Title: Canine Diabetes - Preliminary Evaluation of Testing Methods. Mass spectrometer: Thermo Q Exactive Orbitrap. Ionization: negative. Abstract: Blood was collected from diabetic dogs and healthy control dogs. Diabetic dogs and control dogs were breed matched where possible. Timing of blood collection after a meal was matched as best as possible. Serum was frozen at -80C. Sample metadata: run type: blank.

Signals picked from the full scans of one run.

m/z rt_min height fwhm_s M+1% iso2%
228.0890 15.56 2.7e4 6 - -
118.0237 15.56 2.2e4 2 - -
132.0320 15.56 3.8e4 2 - -
193.9323 15.56 2.7e4 4 - -
124.0153 15.56 2.0e4 3 - -
138.8601 15.56 2.0e4 4 - -
164.0827 15.57 2.9e4 1 - -
212.0941 15.57 2.8e4 2 - -
189.0415 15.57 2.7e4 4 - -
201.0892 15.57 2.2e4 2 - -
116.9627 15.57 1.2e5 2 - -
88.9876 15.57 2.9e4 2 - -
122.0721 15.57 2.1e4 1 - -
123.0394 15.58 3.7e4 4 - -
196.9718 15.58 3.1e4 2 - -
329.2331 15.58 2.1e4 2 - -
840.5790 15.58 1.9e4 2 - -
174.0670 15.59 2.5e4 2 - -
225.0892 15.59 6.1e4 2 - -
156.0315 15.59 5.9e4 1 - -
200.0940 15.59 4.7e4 1 - -
176.0579 15.59 4.3e4 2 - -
211.0738 15.59 3.9e4 3 - -
81.0453 15.59 3.0e4 4 - -
188.0942 15.59 3.0e4 1 - -
180.0776 15.59 2.5e4 4 - -
186.0422 15.59 2.4e4 2 - -
269.1312 15.59 2.3e4 2 - -
126.0671 15.59 2.2e4 2 - -
171.0310 15.59 2.2e4 1 - -
226.0735 15.59 2.1e4 2 - -
209.0679 15.59 1.9e4 2 - -
84.0199 15.60 2.9e4 2 - -
243.0998 15.61 2.3e4 8 - -
137.0550 15.61 1.9e4 2 - -
116.9620 15.61 1.2e5 1 12 -
158.9406 15.62 3.2e4 3 - -
154.8687 15.62 2.6e4 4 - -
950.5185 15.62 2.0e4 2 - -
354.8285 15.62 1.9e4 6 - -
